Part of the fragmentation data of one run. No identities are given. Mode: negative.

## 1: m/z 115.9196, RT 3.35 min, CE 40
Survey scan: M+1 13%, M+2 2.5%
99.925 999
115.920 978

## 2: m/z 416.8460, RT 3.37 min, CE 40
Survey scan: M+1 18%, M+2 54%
220.841 999
172.423 240
191.521 207
54.174 203
75.111 198

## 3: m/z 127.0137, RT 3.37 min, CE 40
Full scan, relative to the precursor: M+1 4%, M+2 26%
127.013 999
86.024 95
100.039 89
99.008 42
85.029 41

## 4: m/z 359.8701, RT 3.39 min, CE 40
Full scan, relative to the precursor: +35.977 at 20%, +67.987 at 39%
221.110 999
221.083 501
77.082 325
310.853 323
191.882 292
259.271 280
291.021 277
71.961 254
273.840 252

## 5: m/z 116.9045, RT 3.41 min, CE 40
99.925 999
100.925 92
116.903 71

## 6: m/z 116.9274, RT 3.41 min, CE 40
116.928 999
99.925 171
100.925 14

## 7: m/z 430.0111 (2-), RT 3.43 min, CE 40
78.958 999
224.816 334
218.740 207
224.840 194
218.723 182
568.057 159
89.488 157
389.558 151
78.595 143
165.599 134
410.210 133
323.445 130

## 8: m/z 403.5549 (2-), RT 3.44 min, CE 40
267.233 999
78.958 997
223.040 447
223.064 434
134.045 273
470.788 265
285.893 235
113.779 235
189.237 215
221.331 209
333.817 206
371.820 205
272.715 197
121.130 194

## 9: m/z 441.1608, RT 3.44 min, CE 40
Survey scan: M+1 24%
223.768 999
223.745 697
223.076 512
402.933 472

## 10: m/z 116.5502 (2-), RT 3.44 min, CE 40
99.925 999
218.431 69

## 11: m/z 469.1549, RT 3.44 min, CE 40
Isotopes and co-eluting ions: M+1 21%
224.817 999
124.019 546
222.093 454
145.848 441

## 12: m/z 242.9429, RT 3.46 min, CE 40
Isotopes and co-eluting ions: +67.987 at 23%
174.955 999
146.960 761
219.087 326
118.965 151
219.113 113
116.927 106
122.894 66
192.828 63

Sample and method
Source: Edwardsiella tarda
Mass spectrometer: Agilent 6470A
Preparation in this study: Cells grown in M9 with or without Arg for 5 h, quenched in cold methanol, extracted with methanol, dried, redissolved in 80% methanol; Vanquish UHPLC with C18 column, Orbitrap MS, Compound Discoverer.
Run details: medium: M9 minimal medium; strain: ATCC 15947; time: 5 h; treatment: exogenous L-arginine; material: Bacterial cells
Title: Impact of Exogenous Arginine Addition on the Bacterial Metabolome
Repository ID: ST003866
